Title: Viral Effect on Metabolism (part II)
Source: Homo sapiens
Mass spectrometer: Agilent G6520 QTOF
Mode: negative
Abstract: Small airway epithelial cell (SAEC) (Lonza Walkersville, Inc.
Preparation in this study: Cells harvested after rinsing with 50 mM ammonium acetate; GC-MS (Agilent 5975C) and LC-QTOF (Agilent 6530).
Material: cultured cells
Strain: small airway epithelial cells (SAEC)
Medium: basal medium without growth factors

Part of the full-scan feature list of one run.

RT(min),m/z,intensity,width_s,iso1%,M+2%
2.21,244.903,7.4e2,10,-,-
2.23,271.014,1.4e3,5,-,-
2.23,312.989,1.4e3,7,-,-
2.23,291.101,1.4e3,19,-,-
2.23,267.033,1.3e3,17,-,-
2.23,324.288,1.2e3,18,-,-
2.23,159.010,1.0e3,14,-,-
2.23,216.921,9.1e2,8,-,-
2.23,263.099,9.1e2,6,-,-
2.23,94.981,8.8e2,23,-,-
2.23,195.034,8.8e2,14,-,-
2.23,536.910,7.7e2,19,-,-
2.25,248.062,1.3e3,10,-,-
2.25,292.991,1.2e3,6,-,-
2.25,466.984,9.8e2,11,-,-
2.25,627.552,9.5e2,12,-,-
2.25,280.994,9.2e2,9,-,-
2.25,348.980,8.4e2,8,-,-
2.25,272.997,7.7e2,10,-,-
2.26,350.307,1.5e3,13,-,-
2.26,262.072,1.4e3,16,-,-
2.26,332.999,1.0e3,12,-,-
2.26,254.022,9.4e2,10,-,-
2.26,271.080,8.0e2,8,-,-
2.28,270.883,1.2e3,7,-,-
2.28,390.971,1.1e3,5,-,-
2.28,472.927,8.7e2,7,-,-
2.30,514.957,1.2e3,12,-,-
2.30,173.078,9.9e2,17,-,-
2.30,323.222,9.4e2,9,-,-
2.30,262.076,8.6e2,14,-,-
2.30,257.046,8.2e2,11,-,-
2.30,200.988,8.2e2,4,-,-
2.31,254.905,1.6e3,17,-,-
2.31,379.228,9.1e2,16,-,-
2.31,392.955,7.4e2,12,-,-
2.31,313.077,7.4e2,9,-,-
2.33,286.048,1.4e3,18,-,-
2.33,220.065,1.1e3,16,-,-
2.33,217.003,1.0e3,21,-,-
2.33,474.929,9.0e2,6,-,-
2.33,354.858,7.6e2,9,-,-
2.36,279.232,1.4e3,16,-,-
2.36,282.254,1.3e3,14,-,-
2.36,323.217,1.3e3,9,-,-
2.36,135.048,1.3e3,30,-,-
2.36,347.010,1.1e3,29,-,-
2.36,137.937,1.1e3,17,-,-
2.36,827.984,9.9e2,16,-,-
2.36,211.131,8.3e2,11,-,-
2.36,233.151,8.1e2,19,-,-
2.36,257.043,7.8e2,10,-,-
2.36,150.067,7.6e2,21,-,-
2.38,1031.978,1.4e3,15,72,-
2.38,1010.027,1.4e3,18,-,-
2.38,345.011,1.4e3,10,-,-
2.38,352.856,1.3e3,30,-,-
2.38,293.179,1.0e3,39,-,-
2.38,151.049,8.5e2,11,-,-
2.38,395.385,7.5e2,23,-,-
2.40,693.969,1.7e3,10,-,-
2.40,1008.034,1.6e3,15,-,-
2.40,242.218,1.6e3,11,-,-
2.40,840.008,1.5e3,15,-,-
2.40,231.011,1.4e3,7,-,-
2.40,307.012,1.3e3,11,-,-
2.40,138.020,1.2e3,35,-,-
2.40,311.292,1.2e3,16,-,-
2.40,855.979,1.1e3,18,-,-
2.40,213.186,1.1e3,18,-,-
2.40,340.204,8.8e2,7,-,-
2.40,356.332,8.7e2,10,-,-
2.40,266.980,8.1e2,15,-,-
2.40,351.238,8.0e2,9,-,-
2.40,309.082,7.9e2,14,-,-
2.40,129.055,7.6e2,28,-,-
2.40,348.983,7.6e2,8,-,-
2.41,185.152,1.4e3,16,-,-
2.41,994.031,1.4e3,20,-,-
2.41,115.041,1.4e3,14,-,-
2.41,267.231,1.2e3,17,-,-
2.41,1036.055,1.2e3,18,-,-
2.41,326.187,1.1e3,19,-,-
2.41,1022.058,1.0e3,18,-,-
2.41,767.009,9.7e2,18,-,-
2.41,963.000,9.0e2,17,-,-
2.41,469.946,8.3e2,10,-,-
2.43,117.928,1.5e3,7,-,-
2.43,581.957,9.8e2,17,-,-
2.45,487.295,1.3e3,6,-,-
2.46,134.894,1.1e3,8,-,-
2.46,459.307,1.1e3,5,-,-
2.46,212.074,9.1e2,27,-,-
2.48,447.271,1.3e3,19,-,-
2.48,730.953,1.2e3,4,-,-
2.48,581.368,1.1e3,7,-,-
2.48,780.951,9.6e2,5,-,-
2.48,489.294,7.7e2,4,-,-
2.48,151.042,7.4e2,7,-,-
2.50,680.954,1.2e3,7,-,-
